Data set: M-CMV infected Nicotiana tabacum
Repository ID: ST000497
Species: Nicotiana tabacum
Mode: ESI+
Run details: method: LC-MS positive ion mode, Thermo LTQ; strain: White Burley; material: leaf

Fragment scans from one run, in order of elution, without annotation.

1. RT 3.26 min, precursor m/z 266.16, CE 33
#m/e | Intensity [%]
231.06 | 100

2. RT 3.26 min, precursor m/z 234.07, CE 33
#m/e | Intensity [%]
217.07 | 100

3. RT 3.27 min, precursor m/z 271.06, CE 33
#m/e | Intensity [%]
253.19 | 17
252.13 | 13
227.15 | 71
225.14 | 33
210.07 | 5
209.13 | 100
194.12 | 6
185.03 | 8
181.12 | 27
167.15 | 50
165.12 | 5
149.07 | 25
126.95 | 70
83.87 | 8

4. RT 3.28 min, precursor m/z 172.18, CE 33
#m/e | Intensity [%]
154.90 | 100
154.14 | 10
153.12 | 4
108.93 | 1
89.02 | 2

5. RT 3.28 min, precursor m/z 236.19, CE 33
#m/e | Intensity [%]
218.84 | 8
218.17 | 5
158.99 | 100

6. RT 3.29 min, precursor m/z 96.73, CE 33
#m/e | Intensity [%]
97.02 | 100
69.01 | 1

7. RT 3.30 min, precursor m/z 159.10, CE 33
#m/e | Intensity [%]
158.99 | 19
142.11 | 3
141.11 | 19
140.03 | 7
131.13 | 2
127.00 | 3
116.80 | 69
102.87 | 8
102.13 | 7
98.80 | 100
90.90 | 6
89.07 | 1
60.94 | 9
56.82 | 36

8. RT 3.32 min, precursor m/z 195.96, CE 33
#m/e | Intensity [%]
181.76 | 5
179.08 | 3
178.05 | 4
177.07 | 4
163.94 | 100
163.13 | 13

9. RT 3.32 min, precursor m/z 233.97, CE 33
#m/e | Intensity [%]
217.10 | 100
216.28 | 1
215.15 | 1
197.89 | 1

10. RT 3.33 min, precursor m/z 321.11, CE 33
#m/e | Intensity [%]
304.24 | 1
303.10 | 22
302.00 | 7
181.96 | 100
164.14 | 2

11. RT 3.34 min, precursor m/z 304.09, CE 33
#m/e | Intensity [%]
287.03 | 100
286.30 | 55
285.39 | 11
271.04 | 2
269.14 | 2
268.26 | 1
267.52 | 1
257.24 | 1
232.13 | 1
199.14 | 23
162.77 | 1
111.10 | 2

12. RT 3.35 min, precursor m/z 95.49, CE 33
#m/e | Intensity [%]
95.84 | 100
66.88 | 1

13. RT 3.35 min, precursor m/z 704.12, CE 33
#m/e | Intensity [%]
688.41 | 1
686.26 | 100
685.62 | 10
681.30 | 1
679.90 | 1
672.41 | 1
657.60 | 2
654.31 | 3
571.53 | 2
542.20 | 8
541.44 | 1
540.48 | 1
524.37 | 49
492.38 | 2

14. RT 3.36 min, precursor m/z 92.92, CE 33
#m/e | Intensity [%]
93.05 | 100
74.79 | 3
73.76 | 1
63.89 | 1
60.83 | 18

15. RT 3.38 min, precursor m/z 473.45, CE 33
#m/e | Intensity [%]
375.61 | 5
275.39 | 1
164.12 | 8
163.04 | 100

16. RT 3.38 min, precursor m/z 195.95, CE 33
#m/e | Intensity [%]
181.61 | 6
179.04 | 2
178.00 | 4
177.13 | 5
167.12 | 1
163.94 | 100
163.09 | 15

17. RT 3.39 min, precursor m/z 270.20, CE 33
#m/e | Intensity [%]
253.10 | 2
251.91 | 58
250.99 | 4
238.24 | 1
225.13 | 2
224.12 | 12
83.84 | 100

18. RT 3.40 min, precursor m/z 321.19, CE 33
#m/e | Intensity [%]
303.01 | 17
302.02 | 1
182.05 | 100
163.97 | 3

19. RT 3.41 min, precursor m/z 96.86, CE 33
#m/e | Intensity [%]
96.94 | 100
68.93 | 1

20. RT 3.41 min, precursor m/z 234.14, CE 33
#m/e | Intensity [%]
217.10 | 100
215.22 | 2
197.81 | 2

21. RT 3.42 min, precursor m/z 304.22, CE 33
#m/e | Intensity [%]
286.81 | 100
285.30 | 5
271.94 | 1
271.12 | 1
258.37 | 3
257.23 | 1
199.10 | 16
110.90 | 2

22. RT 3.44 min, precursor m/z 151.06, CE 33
#m/e | Intensity [%]
151.06 | 23
123.96 | 17
123.01 | 100
122.23 | 4

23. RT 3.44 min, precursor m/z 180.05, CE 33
#m/e | Intensity [%]
180.12 | 3
163.11 | 100
162.17 | 15
160.96 | 10
152.15 | 2
151.04 | 4
148.07 | 4
147.08 | 3
137.09 | 2
135.01 | 7
134.01 | 34
132.94 | 42
131.91 | 12
123.02 | 2

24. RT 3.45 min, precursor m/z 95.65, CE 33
#m/e | Intensity [%]
95.88 | 100
94.90 | 83

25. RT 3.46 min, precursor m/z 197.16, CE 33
#m/e | Intensity [%]
181.78 | 1
179.02 | 100
165.01 | 3
163.91 | 23
161.22 | 11
151.16 | 1
135.02 | 52
133.06 | 2
107.06 | 3

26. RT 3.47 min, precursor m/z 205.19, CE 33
#m/e | Intensity [%]
188.10 | 6
187.07 | 100
186.12 | 50
177.16 | 1
174.03 | 3
172.84 | 2
171.97 | 1
169.94 | 28
168.91 | 9
168.22 | 1
159.15 | 2
158.52 | 1
149.03 | 9
108.96 | 1

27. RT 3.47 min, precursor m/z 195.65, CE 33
#m/e | Intensity [%]
181.59 | 6
179.01 | 3
177.97 | 9
177.14 | 8
168.06 | 1
167.18 | 2
163.98 | 100
163.23 | 37
149.10 | 2
139.09 | 1

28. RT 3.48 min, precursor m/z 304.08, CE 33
#m/e | Intensity [%]
286.84 | 100
285.26 | 6
272.12 | 1
271.19 | 2
199.10 | 19
170.19 | 1
111.02 | 2

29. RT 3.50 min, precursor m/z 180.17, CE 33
#m/e | Intensity [%]
179.99 | 2
163.06 | 100
162.22 | 14
161.03 | 8
151.99 | 2
150.97 | 3
148.01 | 5
147.01 | 2
137.05 | 2
135.02 | 10
134.04 | 57
132.95 | 47
132.16 | 10
123.13 | 2

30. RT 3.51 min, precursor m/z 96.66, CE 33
#m/e | Intensity [%]
96.88 | 100
68.97 | 1
